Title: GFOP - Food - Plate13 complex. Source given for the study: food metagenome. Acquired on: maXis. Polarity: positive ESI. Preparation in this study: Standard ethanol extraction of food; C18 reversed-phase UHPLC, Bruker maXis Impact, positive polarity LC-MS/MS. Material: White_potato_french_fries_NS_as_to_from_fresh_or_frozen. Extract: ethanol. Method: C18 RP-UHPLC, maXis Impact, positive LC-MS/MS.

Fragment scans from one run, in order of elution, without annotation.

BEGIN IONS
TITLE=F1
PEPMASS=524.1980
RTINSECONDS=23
119.0498 47
123.0437 96
136.0758 753
137.0789 51
147.0441 95
148.0486 18
165.0546 938
166.0575 99
182.0811 999
183.0849 112
184.0854 12
END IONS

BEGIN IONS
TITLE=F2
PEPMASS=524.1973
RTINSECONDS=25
119.0489 39
123.0432 120
124.0490 17
136.0759 659
137.0789 71
147.0434 102
148.0474 19
165.0545 965
166.0582 103
182.0814 999
183.0845 109
184.0767 18
185.0915 28
END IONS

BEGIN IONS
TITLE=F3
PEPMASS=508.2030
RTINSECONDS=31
103.0538 24
120.0805 999
121.0832 91
131.0507 38
149.0593 83
166.0862 921
167.0889 121
221.0432 22
322.0961 22
369.1067 20
371.1359 20
END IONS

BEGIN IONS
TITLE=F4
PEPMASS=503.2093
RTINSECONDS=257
185.0395 27
259.0788 62
347.0017 24
347.0970 999
348.0973 220
349.0957 26
365.1060 35
445.2074 24
503.2111 841
END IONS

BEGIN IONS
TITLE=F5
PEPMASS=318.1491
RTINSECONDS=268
87.0451 23
232.1120 999
233.1148 153
234.1216 11
318.1490 340
END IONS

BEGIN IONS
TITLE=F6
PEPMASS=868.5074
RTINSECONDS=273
866.4957 7
868.5070 999
END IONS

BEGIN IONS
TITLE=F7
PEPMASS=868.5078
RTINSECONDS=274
868.3298 10
868.5074 999
END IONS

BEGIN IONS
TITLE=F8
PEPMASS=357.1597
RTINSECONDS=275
87.0435 29
163.0727 32
271.1221 999
271.1736 28
272.1264 192
273.1274 28
357.1596 669
END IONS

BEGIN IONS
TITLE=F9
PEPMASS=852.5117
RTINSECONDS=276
850.4939 15
852.5124 999
END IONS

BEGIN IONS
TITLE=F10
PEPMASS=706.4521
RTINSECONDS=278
644.0067 13
704.4438 14
706.4534 999
END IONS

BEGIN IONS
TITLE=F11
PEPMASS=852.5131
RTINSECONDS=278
850.4893 24
852.5127 999
END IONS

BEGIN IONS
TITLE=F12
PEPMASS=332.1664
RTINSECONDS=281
87.0444 23
105.0349 22
149.0580 95
246.1275 999
247.1302 203
332.1644 586
END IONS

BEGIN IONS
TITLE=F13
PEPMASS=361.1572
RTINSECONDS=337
115.0547 35
131.0508 16
143.0490 40
144.0509 16
147.0811 130
175.0766 175
176.0804 52
181.0854 44
192.0788 20
207.1020 999
208.1062 119
229.0985 24
END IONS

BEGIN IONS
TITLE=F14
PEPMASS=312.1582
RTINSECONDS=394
105.0338 92
112.0727 79
131.0010 49
131.0497 216
141.0698 573
142.0767 81
149.0139 73
149.0583 129
161.0614 48
169.0647 999
170.0661 83
197.0581 173
199.0778 209
227.0692 385
228.0728 145
END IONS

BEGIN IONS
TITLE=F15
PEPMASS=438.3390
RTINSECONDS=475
324.2715 40
352.3018 420
353.3028 77
438.3405 999
END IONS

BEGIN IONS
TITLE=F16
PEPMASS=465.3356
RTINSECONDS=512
352.2967 20
380.3353 61
381.3324 21
465.3361 999
END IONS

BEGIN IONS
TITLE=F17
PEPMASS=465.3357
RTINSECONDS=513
352.2882 65
380.3297 129
465.3365 999
END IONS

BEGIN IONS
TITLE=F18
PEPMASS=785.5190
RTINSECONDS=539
95.0859 27
109.1023 18
123.1161 28
125.0003 18
135.1162 20
137.1320 15
146.9824 21
147.1176 12
161.1309 18
163.1496 16
175.1492 15
184.0738 999
185.0786 56
245.2263 25
263.2375 98
264.2422 20
319.2698 16
337.2738 96
338.2801 13
350.2708 85
351.2615 12
599.3779 17
599.5052 930
600.5081 339
601.5073 70
602.5071 13
782.5603 27
783.5777 15
END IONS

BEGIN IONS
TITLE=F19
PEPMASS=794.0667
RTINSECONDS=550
86.0980 19
124.9984 21
146.9830 129
184.0735 999
185.0766 63
186.0814 15
465.2433 14
502.3279 22
599.5024 52
600.5076 33
621.4869 102
622.4946 51
653.5454 19
654.5691 12
745.4810 135
746.4845 59
747.4769 16
782.5703 147
783.5732 51
784.5765 32
END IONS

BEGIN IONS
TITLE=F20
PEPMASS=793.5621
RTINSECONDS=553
86.0966 28
124.9992 13
146.9821 125
184.0735 999
185.0772 73
186.0794 15
502.3336 36
575.4985 12
599.5137 51
600.5070 27
621.4884 123
622.4873 55
623.5042 14
653.5514 34
654.5555 18
745.4832 125
746.4839 69
747.4850 15
778.5464 13
782.5696 174
783.5804 82
784.5812 25
791.8330 12
END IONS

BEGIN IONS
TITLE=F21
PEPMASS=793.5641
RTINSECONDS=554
86.0979 19
124.9971 14
146.9814 124
184.0736 999
185.0771 65
186.0791 12
263.2357 14
465.2313 14
502.3378 22
503.3369 16
575.5107 14
599.5099 47
600.5078 28
601.5131 12
621.4845 98
622.4934 71
623.4954 16
653.5500 40
745.4826 123
746.4858 43
747.4854 22
782.5760 176
783.5764 109
784.5737 21
END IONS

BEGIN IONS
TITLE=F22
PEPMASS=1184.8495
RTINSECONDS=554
146.9815 73
184.0744 999
185.0760 61
502.3251 15
575.5082 18
576.5069 15
599.4990 26
621.4885 120
622.4935 55
623.4891 20
745.4769 179
746.4857 78
747.4962 15
778.5366 25
779.5341 15
780.5538 19
782.5732 500
783.5767 240
784.4988 14
784.5853 52
796.5942 25
804.5552 612
805.5563 326
806.5637 79
807.5666 26
END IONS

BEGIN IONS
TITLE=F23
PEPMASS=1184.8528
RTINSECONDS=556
86.0977 33
146.9810 101
184.0739 999
185.0752 44
186.0807 16
575.5070 23
599.5054 30
600.5172 24
621.4911 86
622.4929 47
623.5012 21
745.4816 168
746.4834 74
778.5366 28
780.5538 15
782.5730 412
783.4511 13
783.5790 186
784.5786 83
785.5820 22
804.4274 23
804.5523 585
805.5568 297
806.5594 88
807.5563 34
END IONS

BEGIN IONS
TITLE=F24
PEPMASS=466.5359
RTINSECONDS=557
163.0180 31
242.2866 44
466.5362 999
END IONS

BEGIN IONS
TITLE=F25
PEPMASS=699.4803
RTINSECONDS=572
81.0704 52
133.1054 44
147.1158 41
175.1349 82
184.0742 962
185.0782 55
263.2384 104
337.2711 67
339.2925 62
561.4899 65
599.5076 508
600.5081 227
601.5162 54
699.4782 999
END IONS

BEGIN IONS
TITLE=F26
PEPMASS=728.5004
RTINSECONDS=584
95.0849 21
157.1017 29
184.0738 999
185.0781 23
186.1258 32
233.1736 21
313.1938 17
361.2783 38
362.2772 23
365.2647 19
447.2874 32
506.3391 20
575.5038 119
576.5053 32
588.5075 21
728.4984 636
END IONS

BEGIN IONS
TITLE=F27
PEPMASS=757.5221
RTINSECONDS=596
81.0705 10
95.0853 17
109.1017 20
123.1173 24
137.1323 17
184.0740 263
239.2371 40
263.2376 40
313.2748 53
326.2691 17
337.2756 47
350.2699 52
351.2722 10
393.2413 16
498.3782 13
575.5057 999
576.5086 268
577.5128 47
757.5194 94
END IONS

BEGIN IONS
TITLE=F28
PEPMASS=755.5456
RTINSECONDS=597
81.0710 18
95.0860 20
109.1010 14
123.1179 20
155.0126 12
175.1451 10
184.0739 479
185.0778 25
239.2384 48
263.2386 39
313.2743 58
326.2713 23
337.2766 52
350.2699 73
361.2787 15
393.2470 11
447.2918 10
498.3751 16
575.5053 999
576.5096 117
601.5203 10
613.5421 12
END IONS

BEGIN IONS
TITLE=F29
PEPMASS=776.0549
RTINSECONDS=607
108.0830 49
115.0752 63
117.0907 113
157.1030 91
175.1339 84
184.0737 999
185.0783 59
186.0825 58
233.1766 79
331.2035 46
387.2856 76
388.2946 61
389.2569 136
447.2965 150
503.3231 59
505.3336 93
561.3677 63
563.3751 101
564.3849 45
621.4267 66
622.4191 62
679.4664 72
737.5016 86
772.5305 60
772.5737 84
773.0267 49
773.5302 93
774.5112 59
END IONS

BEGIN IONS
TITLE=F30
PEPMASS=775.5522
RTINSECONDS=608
99.0810 83
117.0903 225
146.9832 54
157.1027 76
157.1229 79
175.1339 122
184.0745 999
185.0777 186
186.1266 134
233.1766 125
313.1972 95
387.2418 74
387.2890 153
389.2492 148
447.2921 128
448.2945 86
487.3291 65
505.3372 194
506.3381 56
561.3595 60
563.3768 160
621.4254 155
679.4608 124
680.4632 85
737.5070 90
772.5254 137
773.5219 81
773.5831 64
END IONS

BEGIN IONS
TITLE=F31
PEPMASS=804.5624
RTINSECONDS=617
99.0813 66
117.0938 93
146.9823 325
157.1225 72
175.1322 124
184.0743 999
331.2136 74
389.2530 91
447.2874 102
505.3341 72
563.3817 79
599.5013 122
621.4195 78
621.4847 255
622.4960 96
623.4963 98
679.4575 73
717.4483 147
738.5203 65
745.4813 297
746.4818 210
795.5494 72
800.5290 105
800.8671 130
801.1962 195
801.5444 139
802.0413 106
802.5507 117
END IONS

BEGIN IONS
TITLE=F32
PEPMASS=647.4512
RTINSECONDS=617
155.0963 47
337.1015 38
391.2096 89
453.3630 70
467.3703 65
475.3402 83
489.3534 113
644.0942 217
644.4296 424
644.7582 217
645.0991 143
645.4249 38
647.4494 999
END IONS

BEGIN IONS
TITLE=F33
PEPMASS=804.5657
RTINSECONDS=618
115.0729 78
117.0906 169
146.9815 376
157.1269 108
175.1336 121
184.0734 999
207.9985 72
215.1443 73
233.1761 89
389.2541 86
447.2967 177
505.3365 161
563.3812 151
599.5038 138
621.4157 125
621.4857 483
622.4918 133
679.4583 113
717.4285 104
718.4472 89
737.5019 97
745.4780 281
746.4844 161
795.5474 136
800.5258 87
800.8683 220
801.1938 222
801.5392 228
END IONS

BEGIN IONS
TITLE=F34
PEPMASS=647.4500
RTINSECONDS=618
391.2076 64
489.3447 75
547.4775 55
644.1031 188
644.4262 583
644.7625 105
645.1007 70
645.4133 53
647.4491 999
END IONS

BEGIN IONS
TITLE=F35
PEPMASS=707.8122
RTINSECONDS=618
184.0738 999
185.0771 114
236.1533 69
291.2286 45
446.3548 119
564.5121 64
705.4959 46
707.8035 687
END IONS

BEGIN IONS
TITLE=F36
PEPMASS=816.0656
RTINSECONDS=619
99.0816 17
117.0892 39
123.0567 21
157.1126 12
175.1291 23
184.0739 807
185.0759 73
186.1272 11
215.1426 11
233.1708 15
273.1891 14
331.2082 12
337.1037 26
371.2310 18
389.2543 36
447.2942 52
448.3047 25
505.3363 37
563.3767 50
575.5030 18
599.5032 11
621.4130 21
679.4704 22
680.4739 22
737.5101 30
795.5598 17
814.5517 95
816.0630 999
END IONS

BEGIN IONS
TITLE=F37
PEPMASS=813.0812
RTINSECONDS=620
115.0748 13
117.0918 39
124.9984 15
157.1030 21
157.1230 15
175.1334 43
184.0734 999
185.0754 71
186.1222 34
215.1437 17
233.1680 15
273.1840 14
291.2193 16
337.1042 14
389.2530 25
447.2982 25
505.3341 22
563.3771 36
564.3892 14
621.4186 32
622.4258 15
679.4604 26
680.4641 15
737.4966 26
767.4746 13
795.5390 21
796.5634 14
810.6053 72
END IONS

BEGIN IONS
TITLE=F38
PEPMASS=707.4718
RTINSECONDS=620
184.0744 999
185.0770 96
203.0532 59
446.3495 113
498.3812 75
563.5080 97
564.5055 57
705.4866 53
707.4675 627
END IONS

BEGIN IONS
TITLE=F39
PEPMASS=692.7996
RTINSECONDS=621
175.1354 83
184.0716 63
190.9043 119
263.2395 127
337.2712 97
418.2570 66
563.3774 58
595.4534 66
599.5043 346
600.5082 86
692.7959 999
END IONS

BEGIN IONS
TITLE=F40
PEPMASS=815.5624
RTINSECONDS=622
115.0728 21
117.0936 36
157.1065 19
184.0743 999
185.0739 70
331.2070 21
389.2484 34
447.2941 44
448.2944 22
505.3357 43
563.3787 35
564.3751 18
575.5099 27
621.4120 58
622.4250 19
679.4621 46
737.5074 20
738.5123 20
756.1713 42
756.8253 26
812.6154 18
815.5637 954
END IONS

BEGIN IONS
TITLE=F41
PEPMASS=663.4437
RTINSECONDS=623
87.0462 51
117.0901 67
133.0859 93
405.2260 62
489.3670 228
490.3680 67
661.4658 999
663.4443 409
END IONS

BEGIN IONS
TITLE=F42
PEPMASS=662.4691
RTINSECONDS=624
89.0624 60
115.0732 65
195.0993 119
233.1785 66
405.2257 210
467.3661 132
489.3553 452
490.3609 101
561.4851 80
662.4701 999
END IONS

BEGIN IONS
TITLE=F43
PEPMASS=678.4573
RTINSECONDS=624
115.0764 48
157.1049 64
203.0518 53
365.1328 43
447.2859 50
505.3478 43
675.4430 69
675.6967 72
675.9486 72
678.4520 999
END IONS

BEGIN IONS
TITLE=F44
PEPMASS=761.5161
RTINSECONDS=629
95.0867 17
109.1024 20
115.0751 14
123.1188 19
137.1299 15
149.1332 16
184.0736 264
236.1622 20
239.2357 46
245.2278 13
263.2365 49
313.2738 44
326.2657 24
337.2766 37
350.2708 62
351.2725 15
393.2401 17
480.3695 13
498.3792 109
499.3858 34
575.5046 999
576.5098 363
577.5110 91
578.5148 17
617.5503 20
757.8396 15
758.5647 22
759.5489 14
END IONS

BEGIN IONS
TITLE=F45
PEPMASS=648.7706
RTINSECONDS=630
117.0922 54
175.1339 58
337.1088 78
447.3201 77
488.3184 64
621.4241 62
648.7695 999
END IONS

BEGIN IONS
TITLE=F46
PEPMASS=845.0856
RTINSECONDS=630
99.0818 21
117.0912 34
157.1048 29
175.1317 24
184.0741 446
185.0799 23
389.2509 41
447.2702 19
447.3038 30
505.3391 40
506.3314 16
561.3613 15
563.3691 27
564.3796 16
621.4227 32
622.4202 21
661.6157 17
679.4582 32
737.5005 35
803.7756 19
843.5723 105
845.0850 999
END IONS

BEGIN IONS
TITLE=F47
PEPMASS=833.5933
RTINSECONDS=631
115.0737 52
117.0920 210
157.1032 76
157.1216 98
175.1335 150
184.0732 304
186.1277 59
233.1753 84
291.2171 74
313.1937 55
371.2456 63
387.2419 73
389.2496 169
390.2560 52
447.2896 179
505.3326 120
506.3388 73
563.3755 144
575.5052 999
576.5099 267
621.4195 132
622.4184 56
680.4576 52
689.6500 186
690.6470 168
737.5014 71
795.5412 80
830.5703 110
END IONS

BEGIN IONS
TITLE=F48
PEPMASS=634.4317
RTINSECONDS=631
117.0926 68
475.3086 54
505.3373 59
631.4162 95
631.6605 88
631.9111 122
634.4246 999
END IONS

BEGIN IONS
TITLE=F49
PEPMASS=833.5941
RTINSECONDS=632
117.0906 348
157.1035 97
157.1216 136
175.1342 227
184.0749 523
233.1741 231
313.2018 97
331.2065 118
389.2569 145
445.2785 80
447.2958 227
505.3372 225
563.3794 211
564.3982 67
575.5071 999
576.5057 273
577.5179 85
621.4209 235
622.4292 90
679.4626 196
689.6447 389
690.6514 169
737.5027 158
795.5359 92
796.5530 91
830.0623 75
830.5676 205
831.5857 68
END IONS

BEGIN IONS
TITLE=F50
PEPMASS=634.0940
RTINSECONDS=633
117.0934 56
389.2524 73
631.4304 70
631.9113 81
634.0906 999
END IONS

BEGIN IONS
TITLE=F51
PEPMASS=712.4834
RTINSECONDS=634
95.0833 46
117.0914 74
233.1742 53
489.8215 51
505.3319 55
573.4915 99
575.5057 408
576.5073 136
599.5097 122
667.9350 58
668.6965 62
712.4742 999
END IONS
